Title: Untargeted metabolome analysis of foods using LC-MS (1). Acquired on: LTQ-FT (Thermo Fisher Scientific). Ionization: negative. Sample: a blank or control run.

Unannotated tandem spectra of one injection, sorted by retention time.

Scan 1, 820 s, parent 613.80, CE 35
strong (>30%): 595.73 582.51 581.80 575.82 568.18
medium (5-30%): 605.32 598.89 592.92 591.34 590.36 586.70 585.34 577.97 572.24 567.22 538.95 525.85 523.88 509.95 495.89 332.29 307.87

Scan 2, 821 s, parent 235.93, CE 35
strong (>30%): 220.97 191.91 145.91
medium (5-30%): 147.95
weak (<5%): 236.19 217.90 190.11 165.00

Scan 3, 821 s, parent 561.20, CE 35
strong (>30%): 552.60 542.91 515.99 414.87
medium (5-30%): 551.36 543.71 539.50 538.71 534.69 533.87 516.65 514.86 509.49 504.64 486.60 471.59 470.85 454.83
weak (<5%): 525.74 499.63

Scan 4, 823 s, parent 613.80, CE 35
strong (>30%): 613.62 592.80 590.21 567.71 564.52 524.75 523.97 307.09
medium (5-30%): 604.94 551.78 550.81 525.80 315.53

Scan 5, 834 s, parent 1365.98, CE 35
strong (>30%): 1345.86 943.99 637.70

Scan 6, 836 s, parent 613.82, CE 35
strong (>30%): 605.78 567.32 545.70
medium (5-30%): 595.81 590.35 587.16 585.28 582.02 571.13 569.42 568.72 541.83 528.90 523.78
weak (<5%): 552.84 535.86

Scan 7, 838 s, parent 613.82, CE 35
strong (>30%): 596.76 585.66 567.77 543.36 454.97 430.76

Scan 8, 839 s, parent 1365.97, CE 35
strong (>30%): 1331.79 1291.72 1206.20

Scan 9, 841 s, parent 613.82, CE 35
strong (>30%): 599.20 590.47 583.44 581.29 576.88 567.95 546.74 512.33
medium (5-30%): 604.99 596.75 596.04 579.35 563.28 523.76 270.33

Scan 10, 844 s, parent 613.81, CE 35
strong (>30%): 582.36 567.34 466.90
medium (5-30%): 607.89 595.41 577.95 546.87 525.65 478.79 268.81

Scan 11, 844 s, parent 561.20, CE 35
strong (>30%): 514.94 471.92
medium (5-30%): 552.08 543.65 538.22 529.02 521.48 518.00 516.76 504.25 501.87 486.95 473.91 448.90

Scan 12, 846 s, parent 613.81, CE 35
strong (>30%): 605.46 596.80 590.79 590.17 567.75 477.83
medium (5-30%): 596.08 569.79 521.80

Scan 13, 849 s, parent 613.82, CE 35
strong (>30%): 605.37 604.37 595.50 591.60 581.99 581.32 569.80 568.08 562.68 526.08
medium (5-30%): 523.84 499.97 498.02

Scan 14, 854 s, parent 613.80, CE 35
strong (>30%): 604.33 581.37 568.05 567.28 560.69 541.71 523.71 521.68 497.14 466.95
medium (5-30%): 601.87

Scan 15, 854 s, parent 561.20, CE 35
strong (>30%): 543.18 540.85 534.36 528.89 516.95 515.05 499.63 471.04 456.89
medium (5-30%): 552.66 543.99 538.92 532.88 517.66

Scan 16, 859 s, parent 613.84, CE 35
strong (>30%): 604.75 595.44
medium (5-30%): 598.17 594.71 593.34 569.73 568.93 567.72 551.94 537.88 526.20 513.95 410.32

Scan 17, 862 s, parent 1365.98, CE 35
strong (>30%): 1206.14 1091.42

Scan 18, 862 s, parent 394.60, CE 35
strong (>30%): 377.06 348.81
medium (5-30%): 385.92 372.86 366.27 349.88 348.11 334.04 326.88 326.16 306.07 299.26 298.10 276.54

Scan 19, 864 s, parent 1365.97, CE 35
strong (>30%): 1283.34

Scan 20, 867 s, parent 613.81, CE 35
strong (>30%): 606.22 599.00 595.13
medium (5-30%): 596.05 592.35 581.83 568.20 549.74 524.01 242.20

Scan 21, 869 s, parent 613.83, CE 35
strong (>30%): 596.59 595.89 590.52 589.65 567.71 557.21 546.80 543.63
medium (5-30%): 604.41 565.95 469.99

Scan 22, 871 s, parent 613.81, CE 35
strong (>30%): 604.59 567.99 567.32 521.69
medium (5-30%): 599.02 596.88 596.03 595.42 594.55 582.36 570.95 565.79 544.57 513.95 507.78 482.13

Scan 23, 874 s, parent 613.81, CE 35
strong (>30%): 596.08 590.89

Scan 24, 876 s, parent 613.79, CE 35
strong (>30%): 605.04 476.98
medium (5-30%): 595.97 595.29 581.32 567.78 559.67 497.87 226.04

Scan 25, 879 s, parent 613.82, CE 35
strong (>30%): 594.97 586.90 581.79 528.79
medium (5-30%): 613.57 605.25 595.82 590.70 570.71 567.90 567.27 553.91 544.76

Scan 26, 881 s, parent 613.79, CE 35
strong (>30%): 595.89 585.81 540.79 527.99
medium (5-30%): 605.76 577.90 567.95
weak (<5%): 597.50

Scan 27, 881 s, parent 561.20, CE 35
strong (>30%): 544.02 543.03 523.01 515.48 506.30 497.76
medium (5-30%): 516.86 512.80 472.12 448.47 415.06

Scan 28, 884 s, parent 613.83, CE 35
strong (>30%): 604.21 596.03 581.91 568.38 567.51 526.01
medium (5-30%): 605.21 596.81 565.68 551.73

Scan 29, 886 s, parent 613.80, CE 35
strong (>30%): 604.31 590.82
medium (5-30%): 613.82 595.98 595.32 567.38 560.24 527.64 525.87

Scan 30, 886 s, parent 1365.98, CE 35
strong (>30%): 1366.32 1344.07 1331.29

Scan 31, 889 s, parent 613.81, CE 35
strong (>30%): 607.32 604.74 595.77 590.13 567.88
medium (5-30%): 555.87 548.44 539.77 532.00 428.27 310.84

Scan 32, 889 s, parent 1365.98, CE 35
strong (>30%): 1205.91

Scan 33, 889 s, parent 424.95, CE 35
strong (>30%): 416.10 406.81 379.01
medium (5-30%): 396.90 381.12 377.39 360.81 340.83 278.99
weak (<5%): 362.18 358.07

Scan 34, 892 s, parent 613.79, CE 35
strong (>30%): 613.97 570.56 567.73
medium (5-30%): 590.02 586.82 586.20 577.07 522.10 517.05

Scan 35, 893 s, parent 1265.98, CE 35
strong (>30%): 1105.86 1005.78

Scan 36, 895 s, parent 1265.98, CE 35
strong (>30%): 1106.26 1006.01
medium (5-30%): 1176.51 1105.48

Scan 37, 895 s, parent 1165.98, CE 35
strong (>30%): 1006.08
weak (<5%): 905.94

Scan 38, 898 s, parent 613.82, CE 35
strong (>30%): 596.00 591.01 590.37 583.44
medium (5-30%): 596.78 567.84 561.14 545.92

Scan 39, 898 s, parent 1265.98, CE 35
strong (>30%): 1106.24
medium (5-30%): 1006.07 574.99

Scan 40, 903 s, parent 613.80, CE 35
strong (>30%): 569.65
medium (5-30%): 593.24 590.35 589.66 557.67

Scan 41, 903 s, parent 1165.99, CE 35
strong (>30%): 1005.91
medium (5-30%): 1147.35 1006.61 906.21
weak (<5%): 1151.39 940.61

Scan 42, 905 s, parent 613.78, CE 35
strong (>30%): 596.06 592.79 586.64 581.64 577.63 573.62 567.95 546.04
medium (5-30%): 572.79

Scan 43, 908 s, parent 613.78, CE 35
strong (>30%): 595.72 591.04 581.69 577.89 569.77 567.90 539.82 523.82
medium (5-30%): 578.96 557.00 545.79 231.03

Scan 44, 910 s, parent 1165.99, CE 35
strong (>30%): 1005.97
medium (5-30%): 992.11

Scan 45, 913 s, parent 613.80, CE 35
strong (>30%): 614.11 595.75 594.89 590.34 582.27 569.42 523.06 487.13
medium (5-30%): 567.89 324.79

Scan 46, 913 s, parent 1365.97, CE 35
strong (>30%): 1365.92
medium (5-30%): 888.26

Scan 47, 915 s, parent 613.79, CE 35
strong (>30%): 590.73 587.97 567.65 500.43
medium (5-30%): 597.80 580.32 551.90 545.69 521.79

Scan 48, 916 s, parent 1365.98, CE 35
strong (>30%): 1205.86

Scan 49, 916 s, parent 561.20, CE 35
strong (>30%): 553.91 552.77 542.85 538.10 530.41
medium (5-30%): 543.89 534.00 532.78 529.81 520.83 515.83 514.75 514.05 499.80 463.19
weak (<5%): 539.02

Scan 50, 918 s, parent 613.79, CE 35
strong (>30%): 605.37 604.46 595.56 591.01 567.75
medium (5-30%): 600.05 597.54 590.22 573.02 570.40 569.19 552.07 539.97 467.15 358.00

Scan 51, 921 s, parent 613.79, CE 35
strong (>30%): 594.98 568.85
medium (5-30%): 613.75 605.56 604.82 600.79 596.84 595.84 585.58 581.30 577.56 569.72 568.08 549.65 526.28 511.95 510.81
